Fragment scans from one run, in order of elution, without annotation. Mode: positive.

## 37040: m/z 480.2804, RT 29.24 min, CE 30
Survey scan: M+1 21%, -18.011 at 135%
strong: 251.547 72.143 60.089 59.021

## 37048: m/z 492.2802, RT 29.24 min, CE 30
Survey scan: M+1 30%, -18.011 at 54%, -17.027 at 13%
strong: 221.136 88.112 84.577 62.136 56.822 52.656 52.488

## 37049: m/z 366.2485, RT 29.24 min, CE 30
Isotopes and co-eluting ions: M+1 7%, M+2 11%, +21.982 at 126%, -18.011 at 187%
strong: 184.241 175.755 165.544 136.301 135.409 116.324 59.909

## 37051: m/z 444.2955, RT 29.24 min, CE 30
strong: 315.832 121.077 88.112 59.035

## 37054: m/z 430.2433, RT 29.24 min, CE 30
strong: 320.504 228.454 180.001 141.867 130.724 88.112 67.800

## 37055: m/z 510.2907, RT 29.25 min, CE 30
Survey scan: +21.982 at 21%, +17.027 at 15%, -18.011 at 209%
strong: 196.154 66.510

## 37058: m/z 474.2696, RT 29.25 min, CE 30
strong: 440.886 152.875 88.112 71.979

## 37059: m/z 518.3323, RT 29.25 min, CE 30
strong: 514.239 456.326 428.073 296.843 268.890 220.281 204.885 198.011 180.952 175.130 169.055 123.080 88.930 66.094

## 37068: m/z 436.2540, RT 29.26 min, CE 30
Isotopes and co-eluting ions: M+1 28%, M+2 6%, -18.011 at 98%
strong: 309.451 126.670 99.044 74.096

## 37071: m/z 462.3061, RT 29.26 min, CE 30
strong: 399.006 197.957 196.060 194.223 157.861 123.080 99.044 97.064 88.112 74.097

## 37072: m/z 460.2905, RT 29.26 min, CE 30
strong: 276.755 97.065 88.112 86.946

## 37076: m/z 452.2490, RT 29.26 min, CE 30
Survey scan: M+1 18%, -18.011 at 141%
strong: 420.900 166.101 155.100 139.168 105.874 79.054

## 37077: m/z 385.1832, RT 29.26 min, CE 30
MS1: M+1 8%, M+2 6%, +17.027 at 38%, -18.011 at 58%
strong: 302.315 291.137 123.041 97.065 88.112 74.097 59.061

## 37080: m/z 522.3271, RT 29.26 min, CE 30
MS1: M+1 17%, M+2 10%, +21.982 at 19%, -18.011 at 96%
strong: 283.946 125.944 103.136 66.020

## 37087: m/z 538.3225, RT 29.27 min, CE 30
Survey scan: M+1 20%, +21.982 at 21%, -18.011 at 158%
strong: 478.886 469.958 351.182 293.723 271.072 271.002 172.160 170.926 154.168 128.851 98.033 84.103 77.038 65.022

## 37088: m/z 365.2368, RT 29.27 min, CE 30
strong: 104.992

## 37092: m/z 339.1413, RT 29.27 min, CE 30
strong: 278.889 209.082 164.856 123.043

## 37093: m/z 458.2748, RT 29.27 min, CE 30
strong: 384.177 316.772 171.001 88.112

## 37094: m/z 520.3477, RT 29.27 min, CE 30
strong: 313.895 123.080 97.064 71.014

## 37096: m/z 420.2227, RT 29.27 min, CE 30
strong: 249.908 138.880 121.885 113.059 74.096 59.060

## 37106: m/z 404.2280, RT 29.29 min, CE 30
strong: 99.045 95.125 88.112

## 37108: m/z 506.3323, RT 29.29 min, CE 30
strong: 385.244 123.081 120.890 101.059 99.852 97.064 88.112

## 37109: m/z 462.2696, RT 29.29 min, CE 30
strong: 382.759 339.126 102.128 97.065 88.112

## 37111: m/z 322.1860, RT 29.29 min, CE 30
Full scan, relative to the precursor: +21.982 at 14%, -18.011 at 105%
strong: 253.061 158.819 142.469 56.096

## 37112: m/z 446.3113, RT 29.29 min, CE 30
strong: 300.219 150.210 97.065 88.112 59.109

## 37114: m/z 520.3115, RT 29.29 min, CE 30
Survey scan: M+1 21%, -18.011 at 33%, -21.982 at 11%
strong: 175.532 130.959 99.044 97.064 62.816

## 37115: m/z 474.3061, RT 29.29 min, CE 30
strong: 125.908 102.128 88.112 73.105 59.060

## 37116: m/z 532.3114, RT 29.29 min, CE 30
strong: 152.600 123.081 122.800 120.306 116.708 88.112

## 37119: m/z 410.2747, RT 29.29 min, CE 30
strong: 101.060 97.065

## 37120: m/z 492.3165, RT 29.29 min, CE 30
strong: 113.060 99.044 97.065 74.096 59.060

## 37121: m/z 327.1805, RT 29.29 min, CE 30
strong: 222.841 141.091 123.041 73.126 69.184

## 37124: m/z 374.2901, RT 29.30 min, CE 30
strong: 332.727 166.833 123.080 97.065 95.960 88.112 74.096 53.927

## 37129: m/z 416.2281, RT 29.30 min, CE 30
strong: 153.624 88.112 73.663 71.223 62.609

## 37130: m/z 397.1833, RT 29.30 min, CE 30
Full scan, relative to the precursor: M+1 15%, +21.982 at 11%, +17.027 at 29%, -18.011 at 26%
strong: 367.357 261.070 217.808 108.129 105.107

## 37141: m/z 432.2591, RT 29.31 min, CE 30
strong: 380.668 227.861 102.128 99.044 88.112

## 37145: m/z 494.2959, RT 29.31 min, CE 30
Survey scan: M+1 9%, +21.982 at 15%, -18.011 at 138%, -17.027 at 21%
strong: 343.080 285.339 205.237 133.930 112.912

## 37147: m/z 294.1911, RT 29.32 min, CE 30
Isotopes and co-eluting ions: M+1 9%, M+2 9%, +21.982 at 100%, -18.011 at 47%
strong: 245.932 167.299 60.884 54.343

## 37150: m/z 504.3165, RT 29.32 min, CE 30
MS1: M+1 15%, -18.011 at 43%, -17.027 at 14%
strong: 260.391 143.745 101.060 88.112 64.627

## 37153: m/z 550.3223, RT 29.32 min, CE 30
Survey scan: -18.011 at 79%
strong: 375.730 254.788 174.218 105.918 74.097

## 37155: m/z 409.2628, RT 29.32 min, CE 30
strong: 374.822 192.928 103.229 74.928 52.699 50.330

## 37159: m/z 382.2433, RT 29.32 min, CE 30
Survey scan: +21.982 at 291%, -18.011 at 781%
strong: 323.537 313.602 191.399 97.238 51.557

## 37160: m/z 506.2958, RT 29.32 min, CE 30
strong: 147.647 115.076 103.816 99.044 88.112 68.156 66.789 56.701

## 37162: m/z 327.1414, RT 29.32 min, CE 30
strong: 241.070 172.303 164.694 109.014 62.109 54.645 54.335

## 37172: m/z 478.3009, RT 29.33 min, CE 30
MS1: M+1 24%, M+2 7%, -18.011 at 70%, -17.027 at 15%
strong: 430.728 132.319 107.747 101.244 97.065 88.112

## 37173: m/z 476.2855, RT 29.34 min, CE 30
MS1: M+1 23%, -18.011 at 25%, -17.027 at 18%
strong: 405.226 250.280 113.060 103.922 101.060 85.007 66.080

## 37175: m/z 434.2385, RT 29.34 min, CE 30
strong: 109.249 97.064 88.139 74.096 59.060

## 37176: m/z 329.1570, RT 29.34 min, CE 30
strong: 285.898 262.751 255.120 123.080 116.906

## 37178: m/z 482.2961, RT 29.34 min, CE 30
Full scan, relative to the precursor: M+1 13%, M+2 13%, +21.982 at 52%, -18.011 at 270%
strong: 268.792 159.335 95.385 67.158

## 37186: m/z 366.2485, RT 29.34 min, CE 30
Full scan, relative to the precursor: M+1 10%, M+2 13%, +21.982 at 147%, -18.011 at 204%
strong: 154.778 117.506 86.228 51.584

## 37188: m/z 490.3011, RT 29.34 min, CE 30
strong: 381.738 193.241 134.179 123.081 88.112 55.054

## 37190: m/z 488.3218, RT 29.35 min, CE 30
strong: 431.901 310.242 251.306 212.251 102.128 88.112 69.941 54.027

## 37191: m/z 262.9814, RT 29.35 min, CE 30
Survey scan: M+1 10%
strong: 213.943 132.138 127.076 104.992

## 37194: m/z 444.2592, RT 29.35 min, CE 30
strong: 438.145 415.949 406.814 311.763 88.112 74.097

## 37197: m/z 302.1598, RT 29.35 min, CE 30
strong: 257.838 83.161 59.310

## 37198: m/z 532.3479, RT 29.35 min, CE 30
strong: 183.222 139.079 137.099 113.051 82.059

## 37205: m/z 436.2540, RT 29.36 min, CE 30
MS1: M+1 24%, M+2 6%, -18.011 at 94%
strong: 400.081 99.044 74.096 59.060

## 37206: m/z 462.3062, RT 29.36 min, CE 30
strong: 123.080 102.128 88.112 73.941 60.046

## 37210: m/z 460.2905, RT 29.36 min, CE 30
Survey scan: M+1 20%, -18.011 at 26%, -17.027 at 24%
strong: 393.053 200.628 119.085 115.756

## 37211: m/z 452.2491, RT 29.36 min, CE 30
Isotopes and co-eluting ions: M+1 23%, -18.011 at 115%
strong: 160.456 134.331 94.651

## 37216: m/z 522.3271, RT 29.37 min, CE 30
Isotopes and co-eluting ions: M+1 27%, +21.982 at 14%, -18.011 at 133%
strong: 380.462 294.604 230.605 213.291 99.044 91.769 88.112 75.662

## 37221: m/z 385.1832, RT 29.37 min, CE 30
strong: 366.809 245.729 244.862 239.803 163.930 109.065 88.112 52.045

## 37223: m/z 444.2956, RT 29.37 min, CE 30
strong: 383.430 226.232 142.021 88.112 85.093 59.060

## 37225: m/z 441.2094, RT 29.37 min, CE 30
strong: 303.271 286.164 191.474 121.412 76.698

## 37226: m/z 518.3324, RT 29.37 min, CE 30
strong: 123.080 88.112

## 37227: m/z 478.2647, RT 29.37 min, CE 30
strong: 198.085 111.211 99.043 67.904 66.462 61.529

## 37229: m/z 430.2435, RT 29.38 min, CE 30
strong: 400.633 148.651 88.112 62.875

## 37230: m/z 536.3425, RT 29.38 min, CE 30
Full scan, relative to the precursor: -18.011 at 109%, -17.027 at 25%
strong: 375.985 191.970 99.043 97.065 96.046

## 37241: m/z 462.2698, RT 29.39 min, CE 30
strong: 157.085 121.102 113.060 102.128 97.065 88.112

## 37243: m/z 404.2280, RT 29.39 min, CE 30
strong: 232.795 113.060 99.044 88.112

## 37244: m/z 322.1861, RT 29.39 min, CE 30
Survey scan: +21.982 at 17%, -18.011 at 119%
strong: 111.081 98.167

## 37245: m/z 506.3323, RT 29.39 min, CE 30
strong: 366.328 260.836 156.806 99.044 97.065 88.112

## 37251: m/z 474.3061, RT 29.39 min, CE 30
strong: 289.339 257.808 121.943 99.044 88.112 52.979

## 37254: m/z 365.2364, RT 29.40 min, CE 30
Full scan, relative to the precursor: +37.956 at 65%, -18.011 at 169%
strong: 332.383 257.296 257.163 78.965

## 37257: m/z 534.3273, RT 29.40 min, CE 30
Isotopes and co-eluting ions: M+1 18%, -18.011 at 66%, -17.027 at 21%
strong: 508.657 316.178 101.059 65.065 59.061

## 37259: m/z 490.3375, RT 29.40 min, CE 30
strong: 227.867 164.808 97.065 88.112 59.060

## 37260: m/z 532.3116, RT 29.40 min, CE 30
strong: 407.769 250.250 188.144 88.112 76.088 72.023 56.988

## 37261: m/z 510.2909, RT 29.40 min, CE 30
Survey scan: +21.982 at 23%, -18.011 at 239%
strong: 484.415 443.049 383.904 77.472

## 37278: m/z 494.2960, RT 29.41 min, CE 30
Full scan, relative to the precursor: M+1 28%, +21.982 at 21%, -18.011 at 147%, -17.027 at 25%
strong: 97.065 74.096 68.656 65.769 58.147

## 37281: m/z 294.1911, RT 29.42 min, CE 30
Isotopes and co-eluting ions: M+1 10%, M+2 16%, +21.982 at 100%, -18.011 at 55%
strong: 159.359 157.939 122.675 64.826

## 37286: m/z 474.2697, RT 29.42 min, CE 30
strong: 460.828 377.902 155.114 97.064 88.112 87.122 57.947

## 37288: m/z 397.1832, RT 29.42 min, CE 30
strong: 233.725 66.381 58.452 51.940

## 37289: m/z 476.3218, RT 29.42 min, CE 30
strong: 229.953 187.999 183.102 153.812 131.891 88.112

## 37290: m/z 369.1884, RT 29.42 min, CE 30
strong: 130.022 128.056 123.042 57.993

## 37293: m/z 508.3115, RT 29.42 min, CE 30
strong: 467.854 434.053 209.756 207.202

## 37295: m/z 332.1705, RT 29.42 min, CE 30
strong: 169.087 168.241 156.064 139.494 102.249 81.526 55.584

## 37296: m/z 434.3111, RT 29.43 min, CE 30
strong: 348.273 141.103 123.081 99.044 97.065 88.112 87.872 84.957 74.096

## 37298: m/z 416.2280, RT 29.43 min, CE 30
strong: 120.001 101.995 97.064 88.112 75.970 68.915

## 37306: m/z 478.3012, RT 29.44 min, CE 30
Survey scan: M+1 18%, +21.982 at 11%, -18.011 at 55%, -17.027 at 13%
strong: 261.050 231.100 152.838 123.082 101.060 99.044 63.014

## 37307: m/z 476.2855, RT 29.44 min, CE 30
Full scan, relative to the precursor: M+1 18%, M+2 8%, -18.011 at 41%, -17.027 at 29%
strong: 400.313 263.744 130.103 97.065 88.112

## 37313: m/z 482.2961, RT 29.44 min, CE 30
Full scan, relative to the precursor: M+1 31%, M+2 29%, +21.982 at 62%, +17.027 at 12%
strong: 391.435 242.148 149.807 129.949 95.934

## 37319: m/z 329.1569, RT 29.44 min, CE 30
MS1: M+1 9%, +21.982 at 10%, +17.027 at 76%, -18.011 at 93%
strong: 329.158 140.002 131.329 123.081 103.346 51.408 50.823 50.820

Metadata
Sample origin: Caenorhabditis elegans
Acquired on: Thermo Orbitrap ID-X Tribrid
Study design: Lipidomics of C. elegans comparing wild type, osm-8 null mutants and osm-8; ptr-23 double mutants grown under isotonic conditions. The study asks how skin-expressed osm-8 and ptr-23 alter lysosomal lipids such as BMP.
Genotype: osm-8(dr170) mutant
Time: day 1 adult
Method: positive mode lipidomics, C18
Medium: NGM plates with OP50, 51 mM NaCl
Material: whole worms (day 1 adults)
Project: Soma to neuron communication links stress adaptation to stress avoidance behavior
